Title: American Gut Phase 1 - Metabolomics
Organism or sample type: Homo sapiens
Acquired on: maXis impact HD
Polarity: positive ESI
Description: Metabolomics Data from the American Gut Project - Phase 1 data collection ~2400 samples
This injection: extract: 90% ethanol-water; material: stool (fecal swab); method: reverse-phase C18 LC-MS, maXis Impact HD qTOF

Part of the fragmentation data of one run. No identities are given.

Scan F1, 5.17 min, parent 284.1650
115.0742,8
139.0765,8
142.0744,8
144.0401,10
159.0672,10
160.0678,13
166.0984,8
184.0768,38
185.0803,13
186.0814,8
188.0641,8
196.0742,35
197.0779,10
200.0701,8
202.0805,10
202.0949,11
210.0897,33
211.1036,11
226.1143,11
265.1347,9
268.1646,9
284.1644,100

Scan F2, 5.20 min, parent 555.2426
117.0638,7
118.0750,5
131.0884,7
145.0983,5
173.1303,20
257.9913,6
298.0883,6
315.1632,7
375.1759,14
433.2166,13
434.2222,11
435.2332,8
473.0540,10
489.1944,7
493.2257,10
494.2527,10
495.2261,16
502.1964,10
527.2677,8
552.2522,6
553.2598,90
555.2454,100

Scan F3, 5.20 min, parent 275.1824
106.0856,5
144.0424,7
158.0607,4
159.0671,80
160.0715,15
162.0526,9
163.0570,6
172.0721,12
173.0807,6
175.0624,5
176.0577,5
183.9814,4
186.0898,19
210.1056,5
214.1229,7
228.1357,4
231.9350,7
233.0464,5
239.7819,4
256.1718,4
256.2621,13
275.1821,100

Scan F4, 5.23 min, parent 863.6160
76.0366,13
163.1491,7
191.1442,8
197.1279,8
218.0801,7
224.1577,8
259.2415,9
321.2563,25
335.2253,6
339.2680,22
341.0659,7
353.1265,8
380.2893,7
432.2422,6
432.3138,100
433.3140,30
530.0778,7
563.2505,7
650.1284,8
656.2708,8
766.2899,7
775.3340,10

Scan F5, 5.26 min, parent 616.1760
185.9460,32
212.9109,23
225.9307,28
227.9258,48
233.1876,24
241.9428,46
245.9361,59
247.9200,24
267.9437,27
287.9557,28
289.9429,38
393.9749,30
415.9723,23
446.6827,26
474.8662,24
493.9958,61
498.1528,36
540.0159,39
557.1605,82
558.0179,28
558.1705,23
616.1708,100

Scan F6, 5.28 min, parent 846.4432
83.0499,11
91.0432,10
119.0831,79
135.0828,12
136.0817,9
155.0887,11
168.0681,10
204.0887,13
281.1398,44
282.1390,9
336.2347,11
398.3463,9
415.2086,100
416.2223,30
432.2422,42
433.2422,29
437.1929,93
507.1104,9
668.2314,9
798.2053,9
843.3276,11
844.5254,9

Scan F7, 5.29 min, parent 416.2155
107.0848,3
119.0846,100
120.0869,19
129.0532,2
135.0786,19
136.0832,3
147.0636,3
281.1341,4
388.1845,2
391.1561,3
409.1635,4

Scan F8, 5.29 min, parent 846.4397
115.9815,8
119.0829,22
281.1393,13
304.1881,9
305.1945,6
349.1838,6
357.1418,9
369.1396,6
415.2098,100
416.2093,22
432.2339,15
433.2401,12
437.1979,33
473.0611,7
509.3605,8
524.2437,6
616.1692,7
781.0114,9
785.3525,14
803.3167,8
824.5373,6
842.9171,6

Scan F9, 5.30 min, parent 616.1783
185.9462,24
212.9161,36
227.9250,24
243.9409,29
245.9504,15
246.9196,23
247.9340,54
248.9171,18
248.9775,21
269.9340,17
289.9409,30
309.9477,15
329.9561,17
373.9590,16
475.9950,44
497.1504,20
498.1485,47
499.1520,41
556.1910,17
557.1674,53
558.1623,20
616.1802,100

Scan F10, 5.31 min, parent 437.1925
87.0478,9
168.0384,10
189.9785,8
222.9716,11
240.9591,11
253.1556,10
357.1645,11
361.2550,9
370.7159,11
389.1017,11
406.0819,12
406.1604,9
406.1822,10
407.1522,9
412.1339,9
412.4024,14
420.3146,11
424.1708,9
426.2037,9
430.1341,18
430.1873,9
437.1924,100

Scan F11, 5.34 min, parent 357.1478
87.0431,5
120.0885,6
136.1206,8
177.1610,5
189.1331,4
201.0334,7
210.0875,5
223.1724,6
259.0626,5
265.2198,7
295.1039,5
313.1811,10
314.1551,5
314.1924,7
314.2889,5
315.1801,7
321.1850,6
332.2032,14
353.1596,5
355.2277,5
355.2652,9
357.1476,100

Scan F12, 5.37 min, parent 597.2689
133.0883,6
183.1056,4
210.1183,4
221.1386,5
236.0631,5
237.1015,9
238.1095,9
265.1593,5
275.1198,4
297.1217,26
298.1214,7
299.1351,10
311.1395,24
313.1544,4
324.1185,5
386.9166,5
406.1841,4
464.1894,6
478.2282,4
489.2441,5
595.2604,7
597.2748,100

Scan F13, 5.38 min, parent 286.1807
118.0648,2
124.0893,2
132.0480,3
145.0497,3
146.0588,3
158.0580,3
159.0689,3
172.0748,6
175.0591,2
183.0691,6
184.0764,14
185.0822,2
186.0515,4
186.0891,2
197.0809,3
198.0928,13
212.1118,2
240.1367,4
268.1657,4
269.1741,2
277.8400,2
286.1787,100

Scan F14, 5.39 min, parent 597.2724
133.0865,6
208.0655,6
210.0804,6
221.0857,6
221.1410,6
234.1353,6
237.0987,7
266.2663,6
286.0429,6
297.1274,21
299.1411,24
303.1012,6
311.1381,22
312.1403,14
317.1528,8
447.1809,8
450.1912,6
451.2164,8
464.1948,7
510.2332,6
531.1506,6
597.2707,100

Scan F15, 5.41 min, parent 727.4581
163.1016,4
219.0926,4
232.9479,5
251.1466,4
271.2050,5
335.1784,5
339.2610,4
357.2784,12
358.2762,7
358.2914,7
365.2099,5
415.2805,100
415.3528,4
416.2814,16
431.2727,4
433.2831,10
609.3369,4
667.0531,4
703.2925,9
725.0679,5
725.3231,4
725.4869,4

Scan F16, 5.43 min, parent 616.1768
243.9409,10
245.9371,16
246.9178,8
247.9309,8
267.9377,7
268.9222,8
269.9398,10
274.9301,9
329.9586,9
331.9517,7
351.9591,7
393.9713,9
415.9800,7
477.9924,11
497.1279,7
498.1480,21
499.1574,13
540.0068,9
557.1652,22
558.1847,11
614.1635,8
616.1780,100

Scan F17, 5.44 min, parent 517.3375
132.0763,7
147.0707,7
176.9963,9
191.0859,6
209.1197,8
255.1546,6
335.2069,9
339.0914,9
371.1263,6
390.6603,8
405.1718,8
406.1617,7
428.1741,8
440.1702,7
440.2709,7
455.2263,13
475.1335,9
480.5844,6
486.2564,7
499.3341,7
515.3363,6
517.3388,100

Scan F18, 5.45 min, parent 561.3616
80.0555,11
95.0498,12
109.0626,8
159.0745,10
187.1481,9
222.1571,11
245.1207,9
259.1692,9
259.1978,9
319.1955,13
349.2661,12
351.8499,12
357.1529,14
387.1917,11
405.1544,9
415.1205,9
483.1604,9
497.2417,10
503.2859,11
503.3259,12
556.2270,9
561.3578,100

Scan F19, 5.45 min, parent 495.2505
119.0831,16
121.1012,6
133.1021,9
158.8093,8
175.1508,14
203.1203,7
209.0701,6
217.1913,6
235.2086,7
241.2058,8
315.1900,12
407.1516,10
416.2385,11
435.2427,19
437.2213,14
446.1606,8
457.1927,10
471.1833,12
472.1853,9
489.2005,7
493.2278,11
495.2561,100

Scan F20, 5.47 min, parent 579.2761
89.0553,9
98.9832,9
143.9041,11
146.0542,10
157.0898,9
175.1085,9
193.0591,9
211.1453,11
273.1392,9
297.1222,22
299.1359,36
319.2400,11
339.1971,10
341.1114,10
358.2053,9
459.1812,9
459.2363,15
511.2907,9
519.2493,29
520.2496,15
577.3917,19
579.2798,100

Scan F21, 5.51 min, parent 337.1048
103.1166,6
132.0912,8
151.1436,10
184.0728,5
213.1572,7
225.1561,12
251.9772,7
287.1647,5
301.1080,7
335.1436,7
337.1020,100

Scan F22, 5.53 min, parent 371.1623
133.0979,13
140.0441,8
147.1176,7
169.0603,10
185.0243,5
185.1363,20
213.1622,6
217.1669,7
259.1696,9
265.0968,7
285.0783,9
293.2168,13
310.3030,7
324.1228,6
328.2034,10
337.2440,7
347.2134,6
349.0113,13
355.2634,11
371.1655,100

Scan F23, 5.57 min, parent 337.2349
123.1057,6
152.0545,5
171.0506,6
172.9897,8
211.0969,7
222.0400,5
259.1595,9
265.2117,6
277.1718,7
291.2743,8
302.9909,7
321.1499,5
335.1561,6
335.2096,5
337.2316,100

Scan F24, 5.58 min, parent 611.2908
81.0705,8
137.1297,8
180.1711,9
199.1233,8
207.0635,9
224.0929,7
254.1420,9
297.1236,52
298.1284,14
325.1598,15
326.1566,11
371.1844,10
407.2001,8
498.1497,11
540.0212,9
551.2205,8
555.2269,9
572.2374,8
586.2091,9
598.7578,9
609.3220,9
611.2845,100

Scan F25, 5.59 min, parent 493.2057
113.0905,11
119.0823,10
141.0933,10
173.0076,10
175.1487,38
210.0604,10
271.1066,10
341.1440,10
355.2105,21
358.1839,14
401.1591,23
415.1740,11
415.2330,14
419.1818,12
432.1859,12
433.2117,11
442.1990,19
444.1428,25
458.1860,10
475.1953,15
476.2170,16
493.2090,100

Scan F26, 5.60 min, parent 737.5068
233.1069,4
243.0216,4
325.1285,5
367.2935,3
371.1627,4
405.1558,4
437.1889,4
479.3112,5
532.5674,5
536.6301,4
583.7526,4
590.9544,4
599.3805,4
620.2742,4
679.3023,6
679.3371,6
699.2906,5
713.3406,4
714.3763,4
733.5581,4
735.4474,8
737.5062,100

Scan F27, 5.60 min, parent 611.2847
183.0984,5
199.1311,5
213.1035,6
224.0859,6
225.0982,5
236.2405,5
238.1083,12
297.1243,5
297.1461,9
298.1294,5
315.7062,6
325.1544,13
326.1588,6
372.1464,7
407.2002,5
421.1956,5
430.1647,6
463.2247,5
478.2383,5
494.3717,7
557.1672,10
611.2866,100

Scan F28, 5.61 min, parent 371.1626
76.9982,9
114.0678,10
115.0520,9
123.1050,9
168.0244,8
199.1316,8
210.9122,7
223.1380,9
225.0274,11
231.0850,8
243.2091,8
247.9320,7
315.2361,7
327.2430,8
328.1792,11
328.1997,14
329.0981,8
352.2737,8
354.3282,9
369.2074,9
369.3515,9
371.1607,100

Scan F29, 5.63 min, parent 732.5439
81.0680,11
89.0600,22
116.0798,12
117.0928,11
165.1337,11
171.1150,14
175.0954,13
237.1062,11
268.2225,15
291.2097,13
299.1359,14
371.1731,16
385.1750,13
399.2617,11
513.2540,15
535.1651,12
613.3319,17
661.5770,13
665.6969,11
715.5034,24
720.7177,13
732.5368,100

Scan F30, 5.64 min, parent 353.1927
82.0769,2
95.0822,2
138.0640,2
150.1342,2
151.1526,4
187.0233,2
215.1817,2
233.0701,2
233.1494,5
233.2121,3
250.1354,2
271.1835,2
274.2419,2
293.1711,11
293.2129,2
313.1826,6
314.1803,2
315.1875,2
331.1898,2
351.1400,2
351.2115,10
353.1956,100

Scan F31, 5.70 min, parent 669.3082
124.0819,5
145.1028,6
181.0996,5
201.1095,6
287.1982,11
289.1873,8
369.2072,6
410.1763,6
448.1971,5
487.2629,8
489.2502,12
502.8585,7
525.3302,7
547.2969,10
606.8033,7
607.3114,12
607.4215,6
609.2883,20
610.3036,10
666.3062,6
667.3337,33
669.3118,100

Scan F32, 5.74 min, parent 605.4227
80.0533,9
149.0288,11
163.0365,29
173.0731,7
207.0660,19
237.0804,21
264.1472,7
285.9624,7
287.1822,8
299.1371,9
313.2669,12
341.3095,10
371.2249,7
414.9199,9
415.2013,8
424.2379,7
480.1295,7
602.4905,7
603.2985,9
603.3425,8
603.3799,10
605.4229,100

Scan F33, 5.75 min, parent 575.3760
121.1054,7
124.0787,9
145.0987,6
183.1176,6
198.1094,5
200.1303,6
323.1251,6
355.0932,7
372.1798,5
379.7484,5
395.2841,6
395.3283,7
501.2682,6
517.3724,14
536.6437,6
559.3841,5
567.0303,6
572.2269,7
572.3221,11
573.2162,7
573.3572,7
575.3773,100

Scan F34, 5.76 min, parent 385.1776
97.0646,7
135.1164,9
157.1000,6
252.2719,8
343.2154,5
354.6832,9
359.2249,6
383.2520,7
383.3369,11
385.1772,100

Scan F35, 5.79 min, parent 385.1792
91.0498,8
155.0900,6
159.1159,5
199.0365,8
237.1583,9
317.0904,6
361.2249,14
363.6845,5
367.3407,5
383.2899,6
385.1801,100

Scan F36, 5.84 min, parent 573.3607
89.0592,26
109.0978,9
111.1176,9
133.0847,16
199.1229,10
210.0753,9
241.2396,10
287.1854,11
338.2394,10
342.1854,9
355.0681,9
455.2481,9
506.2909,11
507.7263,9
516.2113,11
516.3573,14
530.7967,10
559.7407,12
561.3264,11
570.3168,10
571.2250,10
573.3615,100

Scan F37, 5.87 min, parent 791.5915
117.0861,23
124.0754,25
145.0671,25
201.1006,25
221.1427,45
233.1716,31
237.1134,23
280.0765,24
350.2710,23
371.1639,34
423.0459,28
451.2062,23
460.6921,31
461.7632,24
575.2532,25
609.3956,23
693.4872,31
694.4642,28
727.9376,26
743.3751,34
781.9236,24
791.5872,100

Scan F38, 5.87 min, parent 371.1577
125.0177,6
139.0641,7
149.0944,12
166.1681,9
175.1487,13
187.0178,11
251.1923,8
295.2267,7
302.1326,8
329.2125,8
330.2074,7
347.2174,16
369.2970,7
371.1627,100

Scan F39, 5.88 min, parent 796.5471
118.0918,4
153.0949,4
159.1299,3
164.0175,4
186.1310,4
217.1377,4
295.0936,3
303.2269,4
313.2758,14
403.2508,5
433.2414,7
436.2930,4
448.2156,5
454.2950,13
455.2945,3
606.3959,3
620.3388,3
645.8784,3
789.9636,4
793.4933,9
794.4843,6
796.5472,100

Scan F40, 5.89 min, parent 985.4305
145.0995,9
179.0852,10
185.1329,9
194.1058,10
310.1272,11
334.1602,9
364.2396,17
383.1231,10
603.9698,14
643.2905,11
644.0273,15
699.3821,11
805.3658,9
825.9384,11
865.3857,15
923.4389,10
926.4052,16
972.9181,11
981.4948,11
982.4273,18
983.4331,32
985.4409,100

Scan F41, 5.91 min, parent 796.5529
89.0581,5
127.1411,4
133.0859,5
177.1169,5
247.2113,4
313.2664,10
425.0899,4
436.2937,4
455.2943,5
603.6997,4
639.4283,5
731.1200,5
738.4033,5
765.8364,6
786.8622,4
792.5713,13
793.1997,5
793.5184,9
793.5721,28
794.5116,7
794.5615,5
796.5479,100

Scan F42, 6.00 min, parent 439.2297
79.0519,3
89.0582,6
95.0843,5
107.0843,4
113.0026,3
121.1034,3
133.1004,4
149.1289,4
161.0582,3
168.9373,2
177.1632,22
178.1692,4
205.9241,2
285.2992,3
304.1372,3
319.1859,7
377.2391,3
379.1758,3
379.2099,17
423.3327,8
437.2583,6
439.2328,100

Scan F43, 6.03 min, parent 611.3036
121.0992,2
133.0816,2
134.0888,2
147.1135,2
159.1151,7
173.1272,2
177.1075,2
199.1265,3
229.1982,5
289.2115,3
311.1925,3
371.2164,5
431.2421,6
433.2502,2
489.2834,2
491.2556,11
492.2695,4
549.3020,2
551.2839,20
552.2885,10
609.3222,13
611.3063,100

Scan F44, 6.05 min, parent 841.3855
105.0479,6
129.0711,7
143.0854,8
279.2053,11
287.2331,8
339.2347,12
415.0979,6
459.2477,7
482.2907,8
502.2814,6
602.2932,6
661.4028,6
662.3161,6
719.3760,6
721.3368,7
761.3662,6
781.3675,27
782.3722,11
838.4073,12
839.3733,9
839.4820,8
841.3893,100

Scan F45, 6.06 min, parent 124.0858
84.0544,8
96.0431,10
107.0679,9
124.0863,100

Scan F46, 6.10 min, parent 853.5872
89.0591,6
134.0607,3
141.1599,3
155.1031,5
174.1345,3
191.0762,3
207.1266,4
233.1797,4
243.1130,3
257.1048,3
303.2511,3
373.2174,3
511.2470,3
517.0908,3
533.2972,3
615.2303,4
622.2298,3
622.3549,3
631.3223,3
850.6617,4
851.5458,8
853.5903,100

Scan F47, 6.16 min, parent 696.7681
89.0596,66
121.0633,31
124.0774,25
133.0852,57
143.0872,25
177.1130,50
247.2045,41
255.2053,37
291.2341,23
331.1926,20
397.2314,26
398.2373,21
451.2305,21
457.2575,38
518.2887,21
577.3042,53
637.3254,100
638.3161,36
690.7475,25
694.7857,40
695.1121,25
696.7633,87

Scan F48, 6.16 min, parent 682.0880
87.0434,22
89.0605,63
121.0627,32
124.0793,19
133.0876,69
144.0767,47
166.0887,22
177.1117,41
199.1216,28
221.1411,26
247.2054,31
265.1600,22
291.2357,25
341.2109,18
451.2352,16
539.3206,17
674.7606,16
675.4287,16
680.0976,22
680.3843,22
680.4304,48
682.0868,100

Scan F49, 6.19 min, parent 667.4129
85.0992,19
87.0445,24
89.0579,70
121.0634,29
133.0844,77
166.0883,22
177.1097,49
188.1026,17
199.1252,17
210.1159,22
221.1368,26
232.1329,20
247.2048,26
254.1380,16
287.1461,16
363.1812,18
407.2039,19
495.2604,21
661.7354,24
665.4222,71
665.7597,58
667.4120,100

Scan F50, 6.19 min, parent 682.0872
80.0544,11
89.0593,39
133.0848,63
144.0768,13
166.0913,16
177.1114,27
188.1048,14
199.1253,11
210.1248,12
247.2059,16
291.2325,33
298.1660,11
355.2287,12
385.1823,13
407.2072,11
539.2789,11
674.4255,12
676.0832,21
676.4239,11
680.0980,64
680.4389,38
682.0856,100

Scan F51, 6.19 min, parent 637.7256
85.0999,27
87.0419,20
89.0585,85
117.0893,18
131.0693,20
133.0849,77
144.0803,24
168.1059,14
177.1110,83
188.1023,29
221.1374,33
247.2030,34
276.1559,25
291.2280,17
298.1702,17
309.1686,17
407.2074,17
451.2337,19
495.2611,24
630.3959,16
636.0715,18
637.7225,100

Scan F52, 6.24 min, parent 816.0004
87.0426,4
89.0583,15
121.0633,5
124.0818,3
131.0666,5
133.0845,20
144.0771,3
175.0933,4
177.1103,9
221.1371,6
247.2031,14
265.1647,5
291.2314,10
292.2333,4
495.2599,4
804.4948,7
804.9991,3
812.4890,3
813.0106,63
813.5104,55
814.0166,35
815.9915,100

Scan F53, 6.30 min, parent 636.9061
85.0982,7
89.0585,38
121.0632,13
133.0852,34
165.0877,11
177.1122,26
210.1194,7
221.1375,23
247.2030,13
254.1449,9
291.2299,19
292.2325,8
407.2047,7
451.2301,9
495.2565,7
565.3265,7
625.9105,7
628.3934,19
628.8939,16
634.4261,21
634.9350,12
636.9067,100

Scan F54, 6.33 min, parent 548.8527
85.0997,29
89.0583,72
121.0668,30
127.1459,25
133.0848,78
155.0992,27
165.0914,17
166.0899,28
177.1107,59
188.1035,17
199.1262,22
209.1171,21
221.1402,20
247.2065,36
265.1640,28
291.2299,35
333.2169,18
477.2750,31
477.7734,18
540.3398,58
540.8464,28
548.8525,100

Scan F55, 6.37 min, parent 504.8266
89.0572,46
127.1507,35
133.0837,100
153.1259,72
155.1083,28
165.0897,58
171.0630,25
171.1371,85
177.1124,72
189.1501,32
199.1269,23
203.1171,32
221.1395,39
232.1326,26
254.1460,45
291.2296,43
333.2101,24
359.2791,22
433.2439,38
433.7452,32
495.2466,23
504.8293,64

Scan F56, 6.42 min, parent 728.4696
89.0590,5
133.0870,2
166.0920,4
177.1103,3
214.1188,2
221.1430,4
243.1247,3
303.1406,3
343.2673,3
391.1997,2
485.2991,3
545.3115,4
605.3268,8
641.3477,7
642.3574,4
655.3691,2
665.3508,9
666.3655,3
724.9506,3
725.3717,35
726.3763,10
728.4649,100

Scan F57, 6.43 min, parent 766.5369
85.0999,12
87.0450,6
89.0585,28
133.0849,28
149.0874,8
165.0869,13
175.0897,8
177.1122,13
192.1443,6
209.1167,9
247.2092,35
291.2314,22
728.4125,7
747.8663,7
749.4957,17
763.4240,33
763.4926,16
764.4399,17
764.4885,12
764.5283,9
764.9773,9
766.5300,100

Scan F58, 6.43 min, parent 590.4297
87.0403,12
89.0579,30
119.0822,9
121.0637,20
133.0853,31
147.0802,9
165.0886,17
177.1140,9
247.2000,14
248.2101,8
276.1596,11
291.2328,12
292.2335,8
335.2559,7
368.2376,8
379.2935,7
471.2812,7
495.2507,7
573.3983,27
574.4039,33
581.8931,8
590.4232,100

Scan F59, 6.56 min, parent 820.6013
85.0996,13
89.0592,70
103.0373,16
131.0685,7
131.0907,7
133.0843,38
163.0944,8
169.1930,19
199.1500,8
257.2424,15
301.2632,8
579.3784,8
583.3138,10
693.4940,7
703.3576,9
763.3853,17
803.5793,10
817.4856,59
818.4261,8
818.4945,33
818.5715,10
820.6038,100

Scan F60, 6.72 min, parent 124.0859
83.0588,5
84.0463,3
99.9491,2
107.0608,2
124.0859,100

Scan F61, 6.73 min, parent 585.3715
83.0877,9
87.0417,9
89.0583,36
133.0843,33
144.0753,13
155.0967,11
177.1097,20
188.1005,8
210.1142,11
221.1383,18
254.1443,8
299.1387,20
483.2769,9
522.3120,14
574.8894,19
582.3309,48
582.8904,24
583.1057,10
583.2461,8
583.3266,16
583.4003,35
585.3742,100

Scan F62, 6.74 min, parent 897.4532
197.1286,9
207.1156,7
211.1460,7
213.1652,10
335.2741,8
537.3256,9
597.3383,17
655.3964,15
657.3682,21
671.4032,8
775.4344,8
777.4003,13
777.4464,7
837.4073,18
837.4584,15
838.4305,14
894.4734,8
894.5611,11
895.4683,25
895.5203,11
895.5995,16
897.4413,100

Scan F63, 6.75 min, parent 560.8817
89.0604,96
90.0705,18
111.1197,17
125.1305,21
133.0846,100
144.0765,33
146.1048,25
166.0881,25
166.1235,22
177.1080,58
188.1035,63
221.1320,43
231.2159,28
237.1359,17
243.1152,23
293.1587,21
333.1912,24
397.8985,18
406.2876,20
531.4686,23
552.8727,34
560.8757,86
